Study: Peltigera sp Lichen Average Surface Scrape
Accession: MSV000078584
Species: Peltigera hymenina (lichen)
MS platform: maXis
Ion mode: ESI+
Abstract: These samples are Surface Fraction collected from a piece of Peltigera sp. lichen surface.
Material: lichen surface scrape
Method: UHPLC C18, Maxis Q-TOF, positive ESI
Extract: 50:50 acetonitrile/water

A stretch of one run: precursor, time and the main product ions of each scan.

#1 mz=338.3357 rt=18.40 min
       m/z  intensità
   321.312        100
   109.099         69
   189.775         69
   322.328         67
   336.259         62
   125.127         60
   198.181         60
   303.308         60
   121.104         56
   205.069         55
   296.291         54
   251.233         53
   269.272         52
   282.273         52

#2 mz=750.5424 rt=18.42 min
       m/z  intensità
   750.548        100
   747.616         15
   748.705         11
   134.996         10
   712.398         10
   217.102         10
   734.590         10
   302.199          9
   279.991          9
   294.939          9
   707.426          9
   523.377          9
   731.589          9
   257.240          9

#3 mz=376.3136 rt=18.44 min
       m/z  intensità
   376.318        100
   173.080         11
   254.210          8
   305.151          6
   374.255          6
   309.278          6
   358.902          6
   260.895          6
   332.158          6
   309.204          5
   366.746          4
   281.181          4
   306.149          4

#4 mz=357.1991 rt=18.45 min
       m/z  intensità
   357.203        100
   228.144          8
   221.086          7
    97.103          7
   109.099          7
   141.981          7
   212.170          7
   311.266          7
   319.299          7
   129.090          6
   283.254          6
   355.145          6
   137.047          6
   287.822          6

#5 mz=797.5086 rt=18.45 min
       m/z  intensità
   797.515        100
   519.306         29
   357.201         18
   794.510         17
   463.347         16
   376.317         15
   795.529         15
   469.365         14
   226.951         13
   283.187         13
   498.873         12
   129.983         12
   455.313         12
   489.726         12

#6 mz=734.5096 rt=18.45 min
       m/z  intensità
   734.516        100
   399.209         15
   226.949         11
   330.238         10
   365.154         10
   236.147          9
   533.309          9
   732.707          9
   595.336          9
   214.149          8
   704.887          8
   498.424          8
   294.249          8
   670.380          8

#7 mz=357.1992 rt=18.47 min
       m/z  intensità
   357.202        100
   320.300          2
   354.095          1
   273.103          1
   103.044          1
   287.906          1
   219.901          1
   280.831          1
    51.951          1
   117.851          1
   144.098          1
   224.032          1
   235.779          1
   287.187          1

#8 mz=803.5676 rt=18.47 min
       m/z  intensità
   357.203        100
   469.362         51
   358.206         30
   470.364         18
   360.321         15
   471.374         10
   734.514         10
   376.315          6
   146.111          6
   226.951          6
   357.142          6
   442.976          5
   371.152          5
   300.285          5

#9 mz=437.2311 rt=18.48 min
       m/z  intensità
   437.235        100
   357.356         28
   302.296         17
   435.300         16
   371.164         15
   413.405         13
   123.114         12
   135.113         11
   381.299         11
   139.114         11
   301.196         11
   231.211         11
    88.860         10
   372.151         10

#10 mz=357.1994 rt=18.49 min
       m/z  intensità
   357.202        100
   355.280          2
   268.120          1
   328.822          1
   337.333          1
   268.280          1
   161.136          1
   319.220          1
   141.089          1
   138.105          1
   317.229          1
   198.914          1
   192.173          1
   227.219          1

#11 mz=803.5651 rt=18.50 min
       m/z  intensità
   357.203        100
   469.362         86
   470.368         32
   360.322         29
   358.204         24
   799.522         13
   735.546         10
   362.932          9
   734.514          9
   471.367          8
   469.945          8
   467.313          8
   361.327          8
   471.309          7

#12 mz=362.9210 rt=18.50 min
       m/z  intensità
   360.321        100
   361.325         46
   226.951         19
   158.961         10
   307.119          5
   275.087          5
   260.741          5
   294.934          4
   313.704          4
   348.206          4
   306.665          4
   281.706          4
   265.153          4
   184.855          4

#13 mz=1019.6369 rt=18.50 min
       m/z  intensità
   685.431        100
   686.435         66
   357.202         44
   226.954         14
   687.437         14
   314.985          9
   685.664          9
   371.150          9
   686.554          8
   434.319          8
   231.094          8
   715.783          8
    71.033          8
   338.346          8

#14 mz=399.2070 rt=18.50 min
       m/z  intensità
   357.201        100
   358.202         16
   338.337         13
   339.338          9
   357.139          8
   360.317          7
   260.741          7
   338.218          6
   119.019          6
   265.950          6
   397.323          6
    60.990          6
   340.355          5
   114.090          5

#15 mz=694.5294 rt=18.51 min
       m/z  intensità
   357.203        100
   360.323         73
   358.206         25
   361.325         13
   691.452          7
   359.208          4
   664.442          4
   692.467          3
   359.035          2
   375.212          2
   358.090          2

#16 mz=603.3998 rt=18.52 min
       m/z  intensità
   603.408        100
   173.075         14
   586.495          9
   465.235          8
   381.918          6
   291.155          6
   600.469          5
   284.855          5
   569.323          5
   449.368          5
   128.023          5
   391.862          5
   432.426          5
   547.240          5

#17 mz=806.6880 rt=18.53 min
       m/z  intensità
   469.365        100
   470.370         37
   360.321         30
   357.202         23
   358.201         16
   471.354          8
   361.325          8
   146.120          6
   804.650          6
   471.386          5
   468.322          5
   804.537          5
   735.527          4
   144.160          4

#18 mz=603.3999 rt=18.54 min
       m/z  intensità
   603.407        100
   173.078          8
   360.314          7
   601.630          6
   281.279          5
   534.372          5
   601.516          5
   270.211          5
   458.408          5
   136.110          4
   158.963          4
   181.070          4
   305.774          4
   535.427          4

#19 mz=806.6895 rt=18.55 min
       m/z  intensità
   469.365        100
   360.322         41
   470.368         38
   361.319         26
   226.946         13
   471.377         11
   471.329          9
   467.312          9
   158.968          8
   804.566          7
   357.199          6
   253.310          5
   286.996          5
   466.347          5

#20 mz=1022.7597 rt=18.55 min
       m/z  intensità
   685.436        100
   686.437         57
   687.443         23
   750.552         12
   121.065          9
   226.946          9
   567.890          8
   357.204          8
   640.090          8
   478.421          8
   261.121          8
   158.961          7
   372.974          7
   494.217          7

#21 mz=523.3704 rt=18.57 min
       m/z  intensità
   523.374        100
   521.281         14
   463.348         11
   262.135         11
   456.203         10
    95.051          9
   405.293          9
   439.524          9
   489.788          9
   243.051          8
   490.934          8
   458.996          8
   261.130          8
   386.114          8

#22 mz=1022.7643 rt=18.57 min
       m/z  intensità
   685.433        100
   686.439         65
   430.912         17
   217.109         16
   226.957         15
   685.322         14
   797.516         12
  1022.767         12
   687.436         10
   645.934         10
   185.129          9
   333.942          9
   684.456          9
   542.356          9

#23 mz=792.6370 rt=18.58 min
       m/z  intensità
   455.314        100
   456.314         23
   457.316         21
   519.292         17
   360.326         10
   361.318          9
   171.833          8
   622.288          6
   499.393          6
   226.947          6
   232.882          6
   761.360          6
   200.955          6
   496.351          6

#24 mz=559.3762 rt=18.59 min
       m/z  intensità
   559.382        100
   491.443         10
   557.155          7
   542.244          7
   289.140          6
   332.092          6
   557.416          6
   331.215          6
   554.975          6
   537.864          5
   200.165          5
   306.752          5
   421.865          5
   365.161          5

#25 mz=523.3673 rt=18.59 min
       m/z  intensità
   523.373        100
   261.128         12
   456.312         10
   521.367          9
   313.288          9
   459.251          9
   254.787          8
   480.358          8
   346.233          8
   137.131          7
   453.528          7
   515.542          7
   462.344          7
   294.204          7

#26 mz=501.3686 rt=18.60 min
       m/z  intensità
   501.370        100
   226.947         45
   371.303         13
   362.940         11
   405.317         10
   222.153         10
   180.011          9
   498.374          9
   158.971          8
   302.728          8
   407.321          8
   122.093          8
   149.979          8
   173.080          8

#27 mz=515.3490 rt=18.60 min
       m/z  intensità
   515.350        100
   513.327         13
   161.135         11
   307.115         11
   477.440         11
   243.199         10
   456.304         10
   279.162          9
   273.146          9
   197.974          9
   388.789          9
   512.311          9
   169.084          8
   513.199          8

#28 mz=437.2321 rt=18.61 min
       m/z  intensità
   437.233        100
   100.075         32
   357.339         24
   371.159         24
   358.347         14
   115.061         12
   421.362         11
   422.410         11
    90.934         11
   137.133         10
   340.355         10
   375.858         10
   133.101         10
   184.214         10

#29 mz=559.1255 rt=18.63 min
       m/z  intensità
   559.132        100
   557.442          7
   357.148          5
   557.331          4
   491.431          3
   373.103          3
   533.889          3
   319.975          3
   501.331          3
   287.930          3
   457.322          3
   260.828          3
   396.077          2
   152.803          2

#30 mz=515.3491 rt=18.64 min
       m/z  intensità
   515.354        100
   451.322         11
   226.959         11
   474.975          9
   301.135          7
   239.077          7
   215.091          7
   319.328          7
   513.378          6
   496.392          6
   394.012          6
   403.291          6
   437.444          6
   497.395          6

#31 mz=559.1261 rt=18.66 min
       m/z  intensità
   559.131        100
   492.460          4
   318.053          4
   532.052          4
   428.228          3
   247.090          3
   392.253          3
   557.381          3
   205.164          3
   208.102          3
   209.034          3
   227.961          3
   393.207          3
   257.158          3

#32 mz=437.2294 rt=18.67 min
       m/z  intensità
   437.231        100
   371.161         27
   357.364         16
   410.011          8
   132.989          7
   421.355          7
   359.345          7
   367.331          7
   185.880          7
   420.401          6
   184.123          6
   265.958          6
   307.196          6
   375.366          6

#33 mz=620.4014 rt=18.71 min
       m/z  intensità
   620.405        100
   618.434         18
   173.072         14
   617.242         12
   618.110         11
   363.285         11
   340.353         11
   617.578         10
   269.164         10
   294.943         10
   485.322         10
   542.003         10
   193.085          9
   584.340          9

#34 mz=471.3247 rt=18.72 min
       m/z  intensità
   471.325        100
   469.318         12
   431.291         11
   265.965          9
   469.280          8
   226.943          7
   465.186          7
   233.977          7
   335.036          7
   406.221          7
   433.311          6
   431.341          6
   318.093          6
   427.230          6

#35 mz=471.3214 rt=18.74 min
       m/z  intensità
   471.324        100
   469.248          9
   265.959          9
   367.301          8
   363.295          7
   176.172          7
   427.276          7
   270.985          7
   307.951          7
   367.427          7
   133.096          6
   346.977          6
   216.924          6
   158.960          6

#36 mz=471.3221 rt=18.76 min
       m/z  intensità
   471.324        100
   469.313         14
   469.352         10
   226.947          9
   366.139          6
   129.989          6
   469.280          6
   159.108          5
   146.904          5
   285.149          5
   378.730          5
   407.192          5
   223.008          5
   403.273          5

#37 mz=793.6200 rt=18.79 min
       m/z  intensità
   408.306        100
   221.176         50
   250.177         32
   266.174         24
   409.307         20
   222.178         20
   206.147         19
   236.162         15
   406.296         11
   791.726         10
   314.861         10
   440.154          9
   362.290          9
   457.007          9

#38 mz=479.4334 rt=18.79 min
       m/z  intensità
   479.440        100
   250.174         47
   321.327         40
   461.426         36
   462.437         28
   477.331         25
   422.367         24
   322.326         22
   421.358         22
   225.138         21
   248.160         20
   409.314         17
   463.416         17
   362.299         16

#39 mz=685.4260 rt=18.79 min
       m/z  intensità
   226.949        100
   620.412         86
   682.536         72
   561.226         65
   683.519         61
   269.138         60
   615.513         57
   683.566         52
   322.361         50
   362.931         50
   472.929         50
   328.299         49
   408.311         49
   329.252         48

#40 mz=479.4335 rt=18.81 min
       m/z  intensità
   479.439        100
   461.425         82
   321.330         29
   462.435         21
   250.177         20
   477.412         15
   322.329         15
   437.302         14
   421.363         13
   441.333         12
   463.433         12
   289.195         12
   383.326         11
   138.072         11

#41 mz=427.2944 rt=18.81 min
       m/z  intensità
   226.952        100
    59.956         60
   358.152         57
   425.335         55
   217.186         53
   311.312         51
   328.884         51
   172.053         50
   173.083         50
   258.231         49
   139.152         48
   177.123         46
   407.301         44
   123.112         43

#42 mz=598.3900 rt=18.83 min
       m/z  intensità
   598.396        100
   595.294         16
   340.348         13
   226.954         12
   235.133         11
   376.260         10
   407.154         10
   330.948         10
   298.138         10
   265.961         10
   272.696         10
   461.764         10
   474.298         10
   532.148          9

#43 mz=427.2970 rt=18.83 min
       m/z  intensità
   427.302        100
   226.950         35
   407.367         12
   176.118          9
   165.140          8
   231.218          7
   344.418          7
   203.181          7
   287.205          7
   184.174          7
   190.157          6
   158.963          6
   425.303          6
   214.140          6

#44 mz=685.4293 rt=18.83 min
       m/z  intensità
   685.437        100
   217.104         22
   655.434         13
   328.906         12
   681.746         12
   539.617         11
   226.946         11
   282.957         11
   683.532         11
   425.324         11
   519.134         11
   650.871         11
   554.907         11
   188.907         10

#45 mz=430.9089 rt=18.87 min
       m/z  intensità
   226.952        100
   428.310         30
   429.320         14
   158.961         11
   362.932          9
   428.718          8
   373.244          7
   228.954          7
   371.070          7
   320.880          7
   429.275          7
   429.382          7
   411.378          6
   202.184          6

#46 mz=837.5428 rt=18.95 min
       m/z  intensità
   173.077        100
   226.952         50
   408.311         31
   566.891         28
   427.306         22
   158.964         20
   250.175         18
   221.171         18
   455.289         16
   362.918         15
   171.800         15
   266.176         15
   139.078         14
   413.270         14

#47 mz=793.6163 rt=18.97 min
       m/z  intensità
   250.176        100
   408.308         96
   221.173         64
   409.315         35
   266.173         33
   362.302         28
   294.169         26
   222.180         21
   150.091         14
   178.119         14
   206.143         14
   220.169         13
   164.105         13
   296.168         10

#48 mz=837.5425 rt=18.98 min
       m/z  intensità
   173.079        100
   408.308         68
   250.177         64
   455.326         59
   226.953         39
   221.178         34
   220.159         30
   455.277         28
   835.589         28
   266.175         27
   454.262         26
   566.893         25
   454.304         22
   379.442         21

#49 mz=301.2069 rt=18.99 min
       m/z  intensità
   283.170        100
   299.309         61
   271.716         51
   154.994         49
   179.167         47
   228.091         47
    93.107         46
   133.083         44
   197.870         44
   265.018         44
   184.890         43
   203.886         43
   258.277         42
   272.139         39

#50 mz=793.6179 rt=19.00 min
       m/z  intensità
   250.177        100
   408.311         99
   221.175         79
   236.165         33
   266.172         33
   409.308         31
   251.179         25
   222.179         24
   362.301         22
   206.152         20
   220.164         18
   150.089         15
   791.753         14
   180.098         13

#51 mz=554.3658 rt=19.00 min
       m/z  intensità
   554.373        100
   301.212         93
   173.078         16
   496.357         15
   171.149         13
   302.215         13
   495.345         12
   217.102         12
   552.378         11
    62.041         11
   437.303         10
   510.402         10
   456.326         10
   551.363          9

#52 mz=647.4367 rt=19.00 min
       m/z  intensità
   217.104        100
   645.458         51
   335.187         41
   645.506         36
   362.306         35
   371.173         35
   644.537         35
   158.972         30
   226.974         30
   591.380         29
   391.210         28
   262.123         28
   643.557         27
   250.178         27

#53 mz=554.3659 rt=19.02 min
       m/z  intensità
   554.368        100
   301.209         73
   173.078         20
   455.317          8
   552.350          7
   528.392          7
   351.154          7
   465.336          7
   173.127          6
   551.625          6
   537.560          6
   266.958          5
   548.729          5
   233.226          5

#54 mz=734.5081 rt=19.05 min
       m/z  intensità
   734.514        100
   731.522         10
   205.071         10
   264.213         10
   302.036         10
   453.209          9
   217.102          9
   710.811          9
   257.134          7
   664.958          7
   300.992          7
   464.752          7
   599.443          7
   149.093          7

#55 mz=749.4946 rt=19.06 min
       m/z  intensità
   749.496        100
   217.099         21
   265.953         14
   329.240         14
   712.382         14
   709.377         13
   711.364         11
   474.388         11
   488.388         11
   100.917         10
   412.931         10
   747.439         10
   441.276         10
   599.461          9

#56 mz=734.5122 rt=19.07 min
       m/z  intensità
   734.519        100
   226.952         14
   158.967         14
   217.106         14
   730.625         12
   669.514          7
   210.997          7
   664.467          7
   515.890          7
   379.839          7
   198.962          7
   236.149          7
   418.707          7
   583.364          7

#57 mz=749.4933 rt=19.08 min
       m/z  intensità
   749.495        100
   217.099         16
   709.377         15
   371.150         14
   710.394         14
   711.364         13
   369.189         13
   200.960         12
   279.156         11
   511.267         11
   474.943         11
   175.039         11
   677.448         11
   725.249         11

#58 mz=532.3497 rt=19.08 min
       m/z  intensità
   532.351        100
   226.952         18
   530.365         12
   491.340         11
   514.151         11
   505.966         10
   530.525         10
   512.456         10
   149.018         10
   529.454          9
   274.120          9
   430.300          9
   503.216          9
   530.411          9

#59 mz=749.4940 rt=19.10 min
       m/z  intensità
   749.501        100
   265.961         14
   747.532          9
   709.370          7
   129.985          7
   747.582          7
   226.955          7
   373.159          7
   551.541          6
   489.441          6
   158.962          5
   493.010          5
   323.871          5
   335.825          5

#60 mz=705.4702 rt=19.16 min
       m/z  intensità
   705.474        100
   430.919         10
   419.099          8
   226.952          8
   566.896          7
   701.457          6
   284.747          6
   333.254          6
   129.101          6
   591.399          6
   108.055          5
   443.329          5
   541.397          5
   217.100          5

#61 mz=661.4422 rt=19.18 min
       m/z  intensità
   661.450        100
   217.105         17
   659.511         15
   173.071         14
   657.932         13
   492.792         12
   426.186         11
   651.078         11
   204.972         10
   510.345         10
   584.134         10
   457.364         10
   658.570         10
   495.255         10

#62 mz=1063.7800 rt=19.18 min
       m/z  intensità
   577.386        100
   578.386         55
   226.953         11
   347.253         10
   158.964         10
   581.942          9
   362.922          9
   602.449          9
   437.187          9
   579.428          8
   997.741          8
   573.385          8
   581.438          8
   475.295          8

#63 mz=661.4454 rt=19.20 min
       m/z  intensità
   661.449        100
   173.080         11
   469.075          9
   659.418          8
   217.106          7
   657.485          7
   217.148          7
   520.271          6
   596.893          6
   261.128          6
   454.283          6
   527.551          6
   596.309          6
   351.079          6

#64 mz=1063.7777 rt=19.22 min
       m/z  intensità
   577.385        100
   578.388         35
   509.396         23
   997.725         15
   439.148         15
   579.385         11
   226.948         10
   636.387         10
   374.942          9
   577.278          9
   577.547          9
   450.375          8
   582.255          8
   634.892          8

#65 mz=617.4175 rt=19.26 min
       m/z  intensità
   617.418        100
   173.077         25
   129.986         25
   217.104         17
   571.409         12
   615.384         11
   583.892         10
   548.360         10
   140.159          9
   365.253          9
   560.441          8
   205.160          8
   548.455          8
   615.138          8

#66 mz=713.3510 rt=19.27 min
       m/z  intensità
   226.949        100
   158.962         23
   711.142         20
   713.359         10
   281.047         10
   430.905          9
   711.512          9
   557.327          9
   695.574          9
   150.127          8
   149.095          8
   261.133          8
   227.953          8
   197.037          8

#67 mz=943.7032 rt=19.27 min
       m/z  intensità
   457.304        100
   455.309         23
   475.317         20
   507.382         17
   458.312         16
   508.376         15
   939.610         11
   459.312         11
   509.387         10
   453.239          8
   939.721          8
   362.918          8
   453.167          7
   939.654          7

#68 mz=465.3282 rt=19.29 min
       m/z  intensità
   465.334        100
   191.178         16
   217.195          9
   121.098          8
   409.382          8
   463.351          7
   463.286          6
   239.166          5
   175.160          5
   111.114          4
   425.315          4
   205.202          4
   211.124          4
   221.246          4

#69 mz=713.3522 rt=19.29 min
       m/z  intensità
   226.950        100
   158.964         40
    55.927         12
   559.580         11
   711.447         11
   227.956         11
    95.049          9
   615.569          9
   647.488          9
   641.409          9
   699.612          9
   710.648          9
   631.377          9
   279.189          9

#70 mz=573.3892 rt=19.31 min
       m/z  intensità
   573.396        100
   441.327          9
    90.979          8
   173.079          8
   157.061          8
   555.711          7
   501.356          7
   483.898          7
   505.446          7
   507.148          7
   570.458          7
   173.017          7
   279.231          7
   281.802          7

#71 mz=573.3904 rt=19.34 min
       m/z  intensità
   573.398        100
   173.077         10
   226.946          9
   571.371          7
   517.348          6
   278.129          6
   236.986          6
   208.791          6
   233.971          5
   158.965          5
   134.997          5
   262.144          5
   215.123          5
   540.337          5

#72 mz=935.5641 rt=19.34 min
       m/z  intensità
   935.576        100
   657.375         13
   226.949         13
   507.376         12
   455.303         12
   447.903         11
   385.239         11
   933.770         11
   465.315         11
   658.345         11
   657.336          9
   509.370          9
   426.313          9
   446.793          9

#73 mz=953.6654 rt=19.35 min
       m/z  intensità
   465.334        100
   466.336         53
   953.676         40
   226.952         23
   441.307         15
   467.327         15
   693.528         14
   168.867         14
   158.965         12
   430.912         12
   265.837         11
   288.295         11
   327.232         11
   895.764         11

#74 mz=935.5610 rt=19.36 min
       m/z  intensità
   226.949        100
   465.332         74
   657.351         72
   681.357         72
   933.503         62
   466.340         54
   442.309         53
   487.380         49
   365.202         45
   127.052         45
   489.883         45
   661.457         45
   750.828         45
   122.096         44

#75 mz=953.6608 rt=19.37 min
       m/z  intensità
   465.334        100
   466.335         75
   953.674         69
   226.950         17
   951.825         16
   420.348         15
   362.920         13
   520.401         13
   249.077         13
   950.706         13
   515.335         12
   372.322         12
   535.451         11
   567.222         11

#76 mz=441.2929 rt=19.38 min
       m/z  intensità
   441.297        100
   371.162         17
   327.240          6
   373.163          6
   173.128          5
   206.197          5
   260.893          5
   315.156          5
   316.156          5
   424.422          4
   161.126          4
   439.224          4
   439.369          4
   389.184          4

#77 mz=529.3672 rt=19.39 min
       m/z  intensità
   529.371        100
   465.335         19
   487.357         18
   509.407         10
   526.316          9
   257.908          8
   342.758          8
   337.110          7
   325.022          7
   149.077          7
   240.245          7
   526.364          7
   217.098          7
   313.856          7

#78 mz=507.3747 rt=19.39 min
       m/z  intensità
   465.333        100
   466.338         42
   441.300         15
   505.353         11
   467.338         10
   439.142          9
   371.167          9
    90.974          8
   347.817          7
   439.316          7
   479.414          7
   383.343          7
   442.865          7
   303.315          6

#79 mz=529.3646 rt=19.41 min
       m/z  intensità
   487.343        100
   526.330         94
   226.950         91
   511.223         77
   471.367         76
   403.043         71
   445.448         71
   492.382         71
   321.722         68
   366.891         67
   393.197         67
   465.336         67
   339.167         65
   470.814         65

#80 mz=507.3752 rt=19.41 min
       m/z  intensità
   465.335        100
   507.381         44
   466.339         28
   371.153         17
   437.240         12
   135.115         11
   441.296         11
   158.181          8
   479.025          8
   305.172          7
   203.184          7
   215.184          7
   463.390          7
   467.353          7

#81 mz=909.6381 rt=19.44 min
       m/z  intensità
   909.645        100
   226.950         34
   634.858         21
   566.887         20
   430.907         12
   259.050         11
   103.008         11
   469.326         11
   441.293         10
   726.693         10
   640.961         10
   194.995         10
   115.042         10
   226.862         10

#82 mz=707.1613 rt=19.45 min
       m/z  intensità
   707.164        100
   705.472         17
   217.100         13
   672.443         11
   226.949          9
   265.963          7
   125.127          7
   209.030          7
   164.095          7
   177.160          7
   672.944          6
   197.116          6
   267.032          6
   158.966          6

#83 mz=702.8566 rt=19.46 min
       m/z  intensità
   226.950        100
   430.915         55
   566.889         49
   227.956         29
   645.379         24
   403.842         18
   362.924         18
   675.941         18
   637.464         17
   502.966         16
   186.121         16
   699.589         16
   445.114         15
   326.314         14

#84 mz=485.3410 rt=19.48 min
       m/z  intensità
   485.342        100
   441.295         24
   442.295         21
   310.746          9
   265.967          7
   349.135          7
   173.080          7
   231.223          7
   320.997          7
   296.846          7
   343.103          7
   349.176          7
   193.168          6
   455.879          6

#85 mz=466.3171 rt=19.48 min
       m/z  intensità
   466.319        100
   427.353         17
   265.968         15
   226.946         14
   464.289         13
   186.086         11
   379.909         10
   218.092         10
   464.188         10
   139.145          9
    67.031          9
   123.116          9
   397.178          9
   406.317          9

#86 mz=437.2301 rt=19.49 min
       m/z  intensità
   437.235        100
   371.163         25
   435.252         13
   320.871         11
   367.107         10
   163.000         10
   244.162         10
   140.996         10
   171.002         10
   283.284          9
   230.863          9
   320.849          9
   402.112          9
   357.349          8

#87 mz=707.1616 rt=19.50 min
       m/z  intensità
   707.163        100
   705.474         16
   672.939          8
   265.956          6
   317.770          6
   301.078          6
   226.949          5
   638.854          5
   703.655          5
   705.555          5
   197.966          5
   472.360          5
   439.138          5
   703.230          5

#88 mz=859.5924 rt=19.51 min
       m/z  intensità
   441.292        100
   442.304         25
   443.302         24
   226.954         13
   444.302          9
   369.215          8
   107.966          8
   387.173          8
   440.908          8
   265.962          7
   195.106          7
   685.854          7
   217.100          7
   261.123          7

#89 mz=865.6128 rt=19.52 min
       m/z  intensità
   865.619        100
   475.220         18
   362.929         18
   441.299         15
   593.253         12
   430.906         11
   462.356         11
   493.131         11
   533.252         11
   627.550         10
   189.106         10
   715.312         10
   158.962         10
   489.038         10

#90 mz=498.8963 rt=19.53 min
       m/z  intensità
   226.950        100
   158.961         16
   362.929         11
   162.008         10
   441.291         10
   106.103          9
   136.165          9
   225.117          9
   320.305          9
   466.306          9
   191.170          8
   460.342          8
   297.182          8
    63.966          8

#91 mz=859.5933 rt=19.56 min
       m/z  intensità
   441.296        100
   442.299         27
   443.303         18
   268.962         13
   859.604         10
   329.056         10
   226.951         10
   479.953         10
   444.303          9
   386.768          9
   158.963          9
   272.985          9
   371.163          9
   856.559          9
